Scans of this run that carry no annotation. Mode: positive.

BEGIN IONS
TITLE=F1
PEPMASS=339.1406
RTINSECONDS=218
121.064 9
126.054 10
138.054 27
150.054 9
175.074 8
203.069 11
204.102 30
258.112 61
285.099 30
286.107 100
END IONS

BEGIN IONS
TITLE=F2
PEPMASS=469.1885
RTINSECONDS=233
181.086 16
201.054 14
209.080 23
233.083 22
237.109 26
245.083 14
261.076 100
262.079 14
274.087 13
317.062 13
END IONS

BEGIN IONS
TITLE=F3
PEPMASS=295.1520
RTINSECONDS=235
215.085 19
232.088 17
243.079 8
244.088 22
247.113 9
259.075 16
260.082 100
261.086 23
275.107 24
278.095 9
END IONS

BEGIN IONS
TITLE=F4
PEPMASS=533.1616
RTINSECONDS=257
108.044 11
130.015 8
156.010 81
285.021 100
286.023 15
287.017 32
360.148 16
378.157 12
515.152 10
533.163 9
END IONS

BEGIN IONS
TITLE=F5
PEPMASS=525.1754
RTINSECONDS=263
149.023 43
187.111 22
215.107 16
245.044 100
246.048 19
263.127 12
459.144 14
489.155 39
507.167 15
525.176 19
END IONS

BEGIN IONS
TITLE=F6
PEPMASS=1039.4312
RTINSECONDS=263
265.106 40
489.188 13
511.197 100
512.198 37
525.180 12
526.183 14
529.208 18
529.263 13
533.180 83
534.178 20
END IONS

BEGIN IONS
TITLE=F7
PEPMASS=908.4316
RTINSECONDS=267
134.095 4
397.186 4
398.242 100
399.246 26
483.238 8
511.197 12
512.201 4
533.184 10
534.182 3
549.210 4
END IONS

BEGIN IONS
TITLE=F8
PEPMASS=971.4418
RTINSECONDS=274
181.083 21
221.153 27
448.211 100
449.212 43
493.184 34
504.173 25
511.199 59
513.218 25
539.230 35
557.238 47
END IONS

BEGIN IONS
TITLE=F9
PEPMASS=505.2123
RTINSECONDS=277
182.096 42
208.076 94
341.091 54
381.089 41
391.145 42
419.138 84
436.141 67
437.150 100
437.233 83
505.213 42
END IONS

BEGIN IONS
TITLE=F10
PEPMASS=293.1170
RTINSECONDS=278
215.084 21
231.080 26
232.090 10
237.107 10
244.085 15
259.074 23
260.084 100
261.087 25
276.080 15
278.093 17
END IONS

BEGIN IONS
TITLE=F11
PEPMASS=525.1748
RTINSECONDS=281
217.049 28
218.052 5
233.079 4
247.059 100
248.063 16
259.095 3
261.111 9
273.111 19
274.116 3
475.141 8
END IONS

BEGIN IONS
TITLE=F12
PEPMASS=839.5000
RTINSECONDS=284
181.082 2
315.158 9
316.162 4
523.249 2
523.306 2
524.254 2
525.234 2
525.277 2
527.249 3
839.501 100
END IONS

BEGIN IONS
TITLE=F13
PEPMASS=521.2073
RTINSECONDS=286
184.072 66
210.053 59
250.086 54
367.108 74
407.140 98
423.134 100
424.136 52
435.133 82
452.137 56
453.145 72
END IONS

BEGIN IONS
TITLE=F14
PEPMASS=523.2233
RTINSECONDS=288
170.095 27
184.111 100
185.114 15
212.107 84
213.110 14
235.060 16
242.045 14
261.076 37
273.076 20
521.160 13
END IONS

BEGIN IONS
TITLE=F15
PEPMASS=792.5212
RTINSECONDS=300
123.080 2
137.057 4
181.082 3
195.098 3
207.100 3
209.078 3
311.149 2
441.204 4
443.229 3
792.523 100
END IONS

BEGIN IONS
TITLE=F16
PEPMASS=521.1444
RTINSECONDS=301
184.072 3
217.048 7
233.079 19
234.085 3
247.060 9
261.075 100
262.079 11
263.080 4
367.109 3
423.132 4
END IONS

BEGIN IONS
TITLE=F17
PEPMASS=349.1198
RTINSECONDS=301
181.004 39
208.999 72
259.051 52
275.046 25
277.062 80
279.060 25
306.102 100
307.107 40
308.099 34
331.111 35
END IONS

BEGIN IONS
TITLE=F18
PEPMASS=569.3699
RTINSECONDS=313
171.112 20
243.174 18
272.200 100
273.203 16
343.238 40
371.233 47
371.266 23
372.236 11
460.139 13
470.301 13
END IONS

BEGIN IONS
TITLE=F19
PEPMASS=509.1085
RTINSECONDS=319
207.064 26
235.060 100
236.062 16
247.059 10
257.043 14
261.075 10
275.055 31
327.113 13
371.103 34
383.104 20
END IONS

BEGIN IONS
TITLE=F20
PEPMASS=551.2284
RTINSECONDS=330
99.043 15
123.040 16
209.078 14
233.080 22
261.076 100
371.101 94
372.106 33
383.103 27
438.155 18
439.161 31
END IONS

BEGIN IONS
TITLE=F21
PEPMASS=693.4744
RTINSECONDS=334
137.059 6
209.078 10
237.111 8
295.153 5
315.159 11
349.202 5
355.284 9
407.243 5
417.109 6
693.476 100
END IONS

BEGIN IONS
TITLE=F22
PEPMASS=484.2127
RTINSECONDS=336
225.111 7
231.027 7
292.095 8
302.079 7
320.091 45
321.096 12
330.077 11
331.081 6
348.086 100
349.089 23
END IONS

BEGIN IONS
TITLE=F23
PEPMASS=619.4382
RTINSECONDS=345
197.077 5
209.076 2
253.102 2
255.117 3
329.156 3
388.245 5
389.246 2
540.005 5
558.018 3
619.438 100
END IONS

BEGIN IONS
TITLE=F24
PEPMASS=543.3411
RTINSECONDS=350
123.042 3
151.071 3
195.099 2
209.078 2
232.131 3
407.240 100
408.243 25
409.246 3
487.282 3
543.341 54
END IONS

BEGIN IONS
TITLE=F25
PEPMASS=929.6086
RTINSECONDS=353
474.283 21
475.288 7
476.299 100
477.302 27
478.306 5
END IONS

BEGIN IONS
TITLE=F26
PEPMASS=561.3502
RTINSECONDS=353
123.041 7
137.059 5
209.080 4
236.131 4
361.174 5
389.234 6
476.299 10
505.289 9
559.397 15
561.351 100
END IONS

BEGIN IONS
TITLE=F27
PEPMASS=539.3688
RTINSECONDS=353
123.041 7
232.128 7
265.112 6
279.122 6
317.153 14
321.181 35
322.182 9
395.255 15
407.240 100
408.246 7
END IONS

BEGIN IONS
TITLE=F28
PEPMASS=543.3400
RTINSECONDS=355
123.039 17
123.079 9
181.082 24
197.081 9
209.079 16
237.112 12
255.122 10
407.241 100
408.251 18
543.342 31
END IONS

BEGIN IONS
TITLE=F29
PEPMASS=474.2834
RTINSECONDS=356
167.070 8
181.083 10
185.082 8
197.081 10
209.077 9
255.118 8
418.222 8
419.225 7
420.236 8
474.284 100
END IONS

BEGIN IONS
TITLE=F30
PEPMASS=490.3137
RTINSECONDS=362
109.098 4
163.113 4
165.088 4
181.081 5
193.081 4
434.251 9
487.369 20
488.300 42
488.373 9
490.314 100
END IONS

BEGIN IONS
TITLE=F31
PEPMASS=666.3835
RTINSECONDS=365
123.041 6
151.072 11
152.079 6
266.148 11
295.152 24
296.155 7
309.165 10
407.240 100
408.244 22
423.235 10
END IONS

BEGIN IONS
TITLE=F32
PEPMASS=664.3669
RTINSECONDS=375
123.041 24
151.072 34
266.148 21
293.136 62
307.150 100
309.167 34
375.191 46
407.242 74
421.221 30
449.262 40
END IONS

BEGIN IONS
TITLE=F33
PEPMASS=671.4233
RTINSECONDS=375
151.071 1
360.214 35
361.218 9
407.240 35
408.244 10
615.361 4
616.361 1
669.403 1
669.458 1
671.424 100
END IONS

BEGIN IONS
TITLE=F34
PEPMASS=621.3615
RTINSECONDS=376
519.293 4
520.298 1
521.308 6
522.315 2
540.004 1
565.298 3
566.299 1
618.360 2
619.438 1
621.361 100
END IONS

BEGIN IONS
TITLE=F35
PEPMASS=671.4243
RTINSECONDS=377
123.041 4
137.057 4
181.082 4
255.119 4
295.152 3
360.214 64
361.218 15
407.241 63
408.243 13
671.424 100
END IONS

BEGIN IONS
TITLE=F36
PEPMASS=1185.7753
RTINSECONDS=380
253.103 5
423.192 4
602.366 100
603.367 41
604.381 58
605.385 23
606.404 4
607.313 5
689.432 7
690.444 9
END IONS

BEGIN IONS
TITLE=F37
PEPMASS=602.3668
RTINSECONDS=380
251.107 1
279.102 2
353.175 2
490.240 2
502.313 2
546.304 14
547.309 4
548.319 3
549.322 2
602.366 100
END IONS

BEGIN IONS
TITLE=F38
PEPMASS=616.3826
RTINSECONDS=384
123.041 2
244.134 2
290.136 2
336.145 2
488.267 2
560.321 9
561.324 4
562.336 13
563.341 4
616.383 100
END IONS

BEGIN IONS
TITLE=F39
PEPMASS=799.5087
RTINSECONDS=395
279.156 16
360.213 2
407.240 19
408.245 4
488.298 16
489.304 4
663.408 20
664.413 7
743.447 2
799.509 100
END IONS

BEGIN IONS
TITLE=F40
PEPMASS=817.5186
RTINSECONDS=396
123.041 12
137.057 8
181.083 9
197.079 6
237.108 6
253.106 6
255.119 9
814.529 6
815.487 8
817.518 100
END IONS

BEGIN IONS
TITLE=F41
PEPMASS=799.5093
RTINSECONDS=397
151.073 3
219.123 3
407.241 48
408.244 10
488.299 37
489.303 10
663.410 11
664.409 4
732.469 3
799.509 100
END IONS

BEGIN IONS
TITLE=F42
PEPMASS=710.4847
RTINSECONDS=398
284.129 71
286.144 42
302.139 70
312.123 29
330.134 96
348.145 71
358.129 31
376.140 100
386.197 43
404.208 29
END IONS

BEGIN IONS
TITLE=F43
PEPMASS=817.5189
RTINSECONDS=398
123.039 1
137.056 1
181.082 1
197.077 1
645.411 1
732.472 4
733.473 3
761.465 3
762.468 1
817.520 100
END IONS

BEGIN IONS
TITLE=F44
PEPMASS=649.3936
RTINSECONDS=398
123.040 6
204.137 10
223.096 8
448.312 8
474.283 7
586.409 7
593.326 8
646.429 29
647.437 16
649.393 100
END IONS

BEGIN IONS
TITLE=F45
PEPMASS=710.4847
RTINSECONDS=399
284.128 81
286.143 47
302.139 67
312.122 28
314.139 27
330.134 100
348.144 64
358.128 26
376.139 93
386.196 54
END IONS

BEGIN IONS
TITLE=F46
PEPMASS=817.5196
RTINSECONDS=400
123.040 1
195.098 1
209.080 1
255.120 1
645.410 2
761.456 4
762.460 1
814.524 1
815.542 1
817.520 100
END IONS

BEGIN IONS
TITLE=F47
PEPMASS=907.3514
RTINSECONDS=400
181.081 2
197.077 1
209.076 2
221.115 1
407.241 3
488.300 2
649.404 2
651.409 18
652.415 7
907.351 100
END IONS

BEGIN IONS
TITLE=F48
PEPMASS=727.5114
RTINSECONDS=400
279.157 30
330.135 16
376.141 10
386.196 13
600.313 15
656.378 12
674.389 100
675.390 25
676.406 37
724.464 17
END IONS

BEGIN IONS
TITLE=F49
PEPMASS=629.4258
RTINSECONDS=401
137.055 23
161.057 20
175.076 20
195.098 21
203.069 72
221.079 45
249.150 26
277.143 100
293.068 25
305.138 44
END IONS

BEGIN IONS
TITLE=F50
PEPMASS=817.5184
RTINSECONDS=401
123.040 4
137.055 3
195.098 3
197.078 4
255.121 3
267.121 2
664.411 3
761.458 3
814.525 5
817.519 100
END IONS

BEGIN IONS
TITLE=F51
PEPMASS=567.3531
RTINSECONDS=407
187.075 44
215.069 100
233.080 45
243.064 27
261.075 27
261.148 32
275.129 20
289.143 92
290.145 19
317.138 53
END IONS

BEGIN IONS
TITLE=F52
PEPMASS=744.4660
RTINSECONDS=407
123.040 7
181.085 5
197.080 5
253.104 5
318.172 5
663.412 12
684.448 5
685.475 8
688.401 7
744.467 100
END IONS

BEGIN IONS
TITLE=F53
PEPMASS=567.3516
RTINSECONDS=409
123.040 58
137.057 30
197.076 28
202.122 56
248.126 100
266.134 32
293.135 28
323.147 30
460.266 41
512.370 38
END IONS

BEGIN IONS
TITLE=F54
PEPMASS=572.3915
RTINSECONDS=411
123.041 100
137.056 60
181.082 72
195.099 40
197.076 40
237.109 49
255.120 60
283.113 33
311.147 42
572.388 42
END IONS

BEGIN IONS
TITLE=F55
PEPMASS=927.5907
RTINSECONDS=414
151.072 3
219.121 5
279.155 4
347.206 3
407.239 15
408.242 4
616.381 14
617.384 6
663.406 4
927.591 100
END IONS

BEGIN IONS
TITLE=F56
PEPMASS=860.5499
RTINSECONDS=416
804.487 3
805.489 1
858.534 9
860.550 100
END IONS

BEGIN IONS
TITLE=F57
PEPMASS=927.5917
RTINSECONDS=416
123.041 4
266.148 9
279.157 12
280.161 4
407.241 19
616.382 11
663.404 14
664.417 6
860.555 5
927.590 100
END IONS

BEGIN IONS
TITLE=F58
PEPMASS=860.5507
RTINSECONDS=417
802.474 1
804.487 3
805.489 1
858.535 16
860.551 100
END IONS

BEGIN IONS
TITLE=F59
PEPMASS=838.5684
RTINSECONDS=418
338.139 26
356.150 42
374.160 23
384.144 55
402.155 100
403.159 25
420.166 31
448.160 41
458.218 47
514.281 36
END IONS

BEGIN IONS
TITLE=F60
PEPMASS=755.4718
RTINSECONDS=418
123.042 5
137.057 4
301.069 6
319.084 8
357.133 4
377.157 4
431.209 4
699.409 4
753.457 8
755.472 100
END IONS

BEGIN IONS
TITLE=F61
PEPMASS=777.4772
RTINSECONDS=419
197.077 1
237.110 1
295.118 1
721.416 6
722.412 2
723.430 4
724.432 1
774.517 5
775.520 3
777.477 100
END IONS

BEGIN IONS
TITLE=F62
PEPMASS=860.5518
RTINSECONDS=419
415.176 2
471.239 2
527.303 2
802.470 3
804.490 3
805.490 1
858.536 60
860.551 100
END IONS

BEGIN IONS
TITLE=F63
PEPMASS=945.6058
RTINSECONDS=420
123.040 1
123.081 1
251.125 1
407.237 2
473.237 1
889.550 1
941.603 6
942.609 7
943.618 3
945.605 100
END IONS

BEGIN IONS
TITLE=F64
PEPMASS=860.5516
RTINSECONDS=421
137.057 1
209.080 1
237.108 1
279.158 1
415.180 1
471.239 1
527.298 1
804.492 3
858.537 11
860.552 100
END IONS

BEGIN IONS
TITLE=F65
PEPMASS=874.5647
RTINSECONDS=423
816.488 3
818.498 3
872.550 91
874.564 100
END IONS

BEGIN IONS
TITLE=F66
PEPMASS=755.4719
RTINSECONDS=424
123.040 2
229.086 2
257.081 7
331.153 5
359.150 2
405.226 5
433.222 2
699.410 3
753.463 2
755.471 100
END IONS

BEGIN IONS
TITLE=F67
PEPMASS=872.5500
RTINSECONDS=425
123.042 2
209.076 2
223.096 1
255.121 1
791.493 2
812.530 2
813.551 2
816.485 3
818.502 2
872.549 100
END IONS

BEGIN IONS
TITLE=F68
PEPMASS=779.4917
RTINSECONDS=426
123.039 3
137.056 4
181.084 5
197.078 5
255.121 3
295.114 4
295.151 4
776.520 8
777.476 31
779.491 100
END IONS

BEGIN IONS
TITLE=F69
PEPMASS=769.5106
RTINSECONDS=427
287.091 33
315.086 60
333.097 100
351.107 55
361.091 22
371.149 35
379.103 57
389.159 68
435.166 25
445.221 54
END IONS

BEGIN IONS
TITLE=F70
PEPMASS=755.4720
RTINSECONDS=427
123.040 4
137.057 3
181.082 3
209.078 3
223.095 2
237.110 3
255.120 3
699.406 4
753.456 3
755.472 100
END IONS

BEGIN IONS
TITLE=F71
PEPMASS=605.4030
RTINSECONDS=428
179.069 11
207.066 14
225.075 43
433.255 12
493.275 13
545.382 28
546.387 11
602.442 24
603.441 18
605.405 100
END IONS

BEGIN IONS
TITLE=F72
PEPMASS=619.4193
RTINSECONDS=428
123.041 2
137.056 2
193.084 2
209.077 2
237.109 2
540.009 2
563.357 4
617.404 13
617.480 2
619.419 100
END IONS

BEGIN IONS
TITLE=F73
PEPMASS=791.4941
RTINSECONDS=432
123.041 4
137.056 2
181.082 2
195.100 2
197.079 2
209.078 3
237.111 2
735.431 6
788.546 2
791.494 100
END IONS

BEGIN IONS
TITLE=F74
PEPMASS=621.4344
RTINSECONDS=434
123.041 4
181.082 4
197.078 2
313.158 3
323.148 2
329.158 2
563.356 3
565.373 4
619.427 27
621.435 100
END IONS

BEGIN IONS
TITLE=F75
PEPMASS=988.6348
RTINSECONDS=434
123.042 1
181.083 1
932.573 2
933.576 1
986.618 8
988.635 100
END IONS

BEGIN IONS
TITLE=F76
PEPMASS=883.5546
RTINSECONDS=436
123.040 1
195.096 1
223.092 1
237.108 1
295.151 1
827.488 2
828.496 1
881.538 11
881.633 1
883.554 100
END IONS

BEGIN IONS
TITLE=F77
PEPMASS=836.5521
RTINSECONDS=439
123.041 6
197.079 6
486.288 6
512.260 6
558.342 6
586.338 9
688.406 18
689.410 9
734.489 13
836.552 100
END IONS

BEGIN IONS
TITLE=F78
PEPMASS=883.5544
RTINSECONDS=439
123.042 2
181.084 2
195.101 2
197.078 2
381.188 2
827.490 3
828.492 2
881.534 7
881.637 6
883.554 100
END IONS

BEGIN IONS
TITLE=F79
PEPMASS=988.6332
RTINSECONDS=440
123.043 2
137.057 1
209.077 1
223.094 1
311.146 1
930.563 1
932.560 2
933.571 1
986.615 20
988.633 100
END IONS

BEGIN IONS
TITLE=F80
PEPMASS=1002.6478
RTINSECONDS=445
137.056 3
195.096 3
209.078 2
283.115 3
946.587 2
1000.635 100
1002.648 90
END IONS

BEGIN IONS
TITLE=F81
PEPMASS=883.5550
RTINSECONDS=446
209.079 1
237.107 1
357.172 1
385.170 1
459.241 1
487.232 1
827.494 2
828.493 1
881.548 1
883.554 100
END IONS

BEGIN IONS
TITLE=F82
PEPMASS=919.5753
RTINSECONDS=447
863.512 2
864.514 1
919.575 100
END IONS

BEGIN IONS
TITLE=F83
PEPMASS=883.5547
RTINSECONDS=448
123.039 2
179.068 1
195.099 1
197.075 1
253.103 1
341.159 1
827.493 2
828.497 1
881.538 2
883.555 100
END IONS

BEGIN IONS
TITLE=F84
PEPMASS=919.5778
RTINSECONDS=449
266.150 1
863.516 3
864.518 1
916.616 1
919.577 100
END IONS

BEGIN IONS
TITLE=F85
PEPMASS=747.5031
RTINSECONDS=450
123.040 2
137.056 2
181.084 3
197.076 2
237.108 2
255.121 2
387.203 2
691.438 4
745.487 15
747.502 100
END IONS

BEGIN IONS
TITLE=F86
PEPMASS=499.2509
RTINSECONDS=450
123.041 100
137.055 34
179.069 35
181.083 55
195.099 34
237.108 53
253.103 22
255.119 47
293.138 24
295.152 26
END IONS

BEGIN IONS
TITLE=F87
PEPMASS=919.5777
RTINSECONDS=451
123.042 1
266.149 1
789.442 1
863.513 3
864.515 1
916.608 1
917.621 1
919.577 100
END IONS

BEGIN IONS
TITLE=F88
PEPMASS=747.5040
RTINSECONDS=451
123.041 2
197.077 2
255.120 2
369.185 2
385.184 2
688.513 2
691.435 3
692.443 2
745.489 12
747.503 100
END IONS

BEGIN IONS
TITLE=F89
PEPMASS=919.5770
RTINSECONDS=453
123.041 1
165.054 1
197.077 1
483.245 1
789.428 1
863.512 3
864.514 1
916.616 3
917.615 2
919.577 100
END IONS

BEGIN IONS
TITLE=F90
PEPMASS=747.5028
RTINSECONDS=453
123.041 2
137.057 2
197.076 1
255.120 1
295.152 1
385.182 1
387.201 2
691.436 3
745.488 11
747.503 100
END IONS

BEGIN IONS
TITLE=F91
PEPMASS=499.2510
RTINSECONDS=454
123.041 100
137.056 53
181.082 69
195.100 63
223.093 36
237.109 54
253.102 39
255.119 41
295.149 56
369.188 35
END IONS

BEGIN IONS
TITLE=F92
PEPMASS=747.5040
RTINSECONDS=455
123.041 3
195.100 2
211.093 2
255.121 3
387.198 3
691.441 2
693.458 3
694.463 2
745.491 12
747.505 100
END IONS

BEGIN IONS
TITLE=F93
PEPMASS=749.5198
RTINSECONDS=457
123.040 2
193.082 2
195.100 1
251.093 1
385.183 1
387.202 2
691.446 2
693.458 3
747.504 27
749.520 100
END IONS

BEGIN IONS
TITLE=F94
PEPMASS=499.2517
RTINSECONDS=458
123.041 100
179.068 46
181.083 81
195.098 51
197.080 45
209.079 67
223.096 62
237.112 58
253.105 44
255.120 50
END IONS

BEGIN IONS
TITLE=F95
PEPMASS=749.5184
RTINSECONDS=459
123.040 2
205.083 2
223.093 2
251.091 7
255.120 2
575.355 2
687.483 3
693.453 4
747.504 32
749.518 100
END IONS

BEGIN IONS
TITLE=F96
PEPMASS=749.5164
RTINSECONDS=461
123.043 2
223.094 3
251.090 8
255.120 3
269.101 9
687.478 5
688.484 3
693.454 4
747.502 43
749.518 100
END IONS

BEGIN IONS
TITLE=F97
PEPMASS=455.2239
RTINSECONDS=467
123.041 89
137.057 72
193.084 43
209.077 100
237.106 40
255.121 39
267.122 53
295.150 40
325.163 43
455.228 54
END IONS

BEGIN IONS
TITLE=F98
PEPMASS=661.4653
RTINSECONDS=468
123.041 13
137.056 8
225.076 38
329.158 8
489.317 13
549.342 12
601.448 14
658.505 19
659.507 14
661.466 100
END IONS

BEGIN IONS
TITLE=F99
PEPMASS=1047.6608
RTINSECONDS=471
123.042 2
124.048 1
137.060 1
181.081 1
209.078 1
237.107 1
251.121 1
991.588 2
992.615 1
1047.661 100
END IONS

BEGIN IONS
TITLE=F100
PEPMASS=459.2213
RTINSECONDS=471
123.042 32
137.057 23
181.084 25
183.064 20
197.080 12
209.078 15
255.118 20
269.135 17
329.160 12
457.351 100
END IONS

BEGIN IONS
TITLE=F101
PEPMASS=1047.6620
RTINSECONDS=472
123.041 1
197.077 2
251.129 1
255.119 1
267.123 1
443.223 1
459.216 1
991.598 2
992.607 3
1047.660 100
END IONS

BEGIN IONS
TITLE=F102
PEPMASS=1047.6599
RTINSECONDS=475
123.043 3
195.101 2
197.082 2
359.168 2
385.180 1
475.220 2
569.297 1
991.600 2
1044.688 3
1047.660 100
END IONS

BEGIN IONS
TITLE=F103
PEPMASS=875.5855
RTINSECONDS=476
123.041 3
137.057 3
195.100 2
197.078 4
209.077 2
255.122 2
387.198 2
443.222 3
873.570 16
875.585 100
END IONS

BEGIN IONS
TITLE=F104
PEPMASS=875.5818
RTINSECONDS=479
123.041 5
137.056 3
181.082 2
195.098 2
255.122 2
267.118 2
459.219 3
819.524 2
873.567 9
875.583 100
END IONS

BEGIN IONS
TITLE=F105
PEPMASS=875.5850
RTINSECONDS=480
123.040 5
137.055 4
195.097 3
197.076 4
209.078 3
255.120 2
439.224 3
455.220 3
873.562 7
875.584 100
END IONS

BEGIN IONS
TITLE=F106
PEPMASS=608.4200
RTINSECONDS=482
123.040 9
137.057 5
181.083 6
195.099 6
197.076 6
209.077 4
295.153 4
605.424 14
606.423 6
608.420 100
END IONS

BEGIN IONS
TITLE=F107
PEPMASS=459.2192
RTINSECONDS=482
121.062 13
123.040 30
137.057 21
183.062 16
197.077 26
237.108 12
255.120 27
269.136 24
329.160 15
457.350 100
END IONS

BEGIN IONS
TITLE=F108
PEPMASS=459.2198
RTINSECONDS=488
123.041 36
137.055 42
183.061 27
193.082 20
197.076 16
255.121 33
269.135 25
329.159 15
457.237 20
457.351 100
END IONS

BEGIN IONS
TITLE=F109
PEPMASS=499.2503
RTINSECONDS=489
123.041 100
181.083 66
183.061 37
195.098 60
209.078 39
223.093 43
237.110 86
253.105 49
255.118 63
267.115 44
END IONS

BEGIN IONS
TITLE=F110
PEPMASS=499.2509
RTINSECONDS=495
123.041 100
137.058 62
181.082 80
195.098 52
197.079 67
209.079 45
211.094 43
237.109 87
255.119 57
295.152 41
END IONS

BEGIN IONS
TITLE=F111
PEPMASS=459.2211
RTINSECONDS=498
123.042 25
137.058 17
181.084 22
183.062 14
195.099 12
197.078 26
209.078 15
255.120 20
269.137 16
457.351 100
END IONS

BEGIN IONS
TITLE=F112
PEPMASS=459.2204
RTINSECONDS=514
121.061 16
123.040 36
137.056 32
181.084 19
183.060 22
195.098 18
197.077 17
255.119 25
269.136 23
457.349 100
END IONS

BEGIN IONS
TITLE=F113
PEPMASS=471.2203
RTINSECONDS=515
123.041 100
137.057 31
181.085 34
195.096 35
209.077 49
223.096 49
237.111 29
255.117 41
283.119 30
469.247 31
END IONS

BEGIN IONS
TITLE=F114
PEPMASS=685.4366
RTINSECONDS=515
123.041 2
137.057 2
181.084 1
197.079 1
209.077 1
223.094 1
253.103 1
255.120 1
329.157 2
685.437 100
END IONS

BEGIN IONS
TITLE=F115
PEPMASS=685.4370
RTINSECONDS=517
685.436 100
END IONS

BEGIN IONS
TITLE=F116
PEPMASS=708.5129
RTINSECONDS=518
439.202 13
495.266 77
496.269 25
551.329 100
552.330 37
607.391 82
608.392 36
663.455 65
664.460 29
687.474 13
END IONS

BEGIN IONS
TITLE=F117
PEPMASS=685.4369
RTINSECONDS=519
685.437 100
END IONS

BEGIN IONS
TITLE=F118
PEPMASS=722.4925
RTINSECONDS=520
495.266 10
496.269 3
551.331 10
552.332 5
607.393 10
608.394 4
663.453 6
664.463 3
685.436 100
686.440 19
END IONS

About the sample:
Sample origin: Atrocalyx asturiensis
MS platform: impact HD
Preparation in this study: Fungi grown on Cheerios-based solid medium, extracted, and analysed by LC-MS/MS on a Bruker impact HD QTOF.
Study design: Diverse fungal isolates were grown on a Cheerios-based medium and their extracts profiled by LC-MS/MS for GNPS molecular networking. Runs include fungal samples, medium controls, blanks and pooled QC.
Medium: Cheerios-based medium
Material: fungal culture extract
Title: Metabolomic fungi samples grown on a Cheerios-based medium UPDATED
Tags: Metabolomic, fungi, Microbes, Cheerios
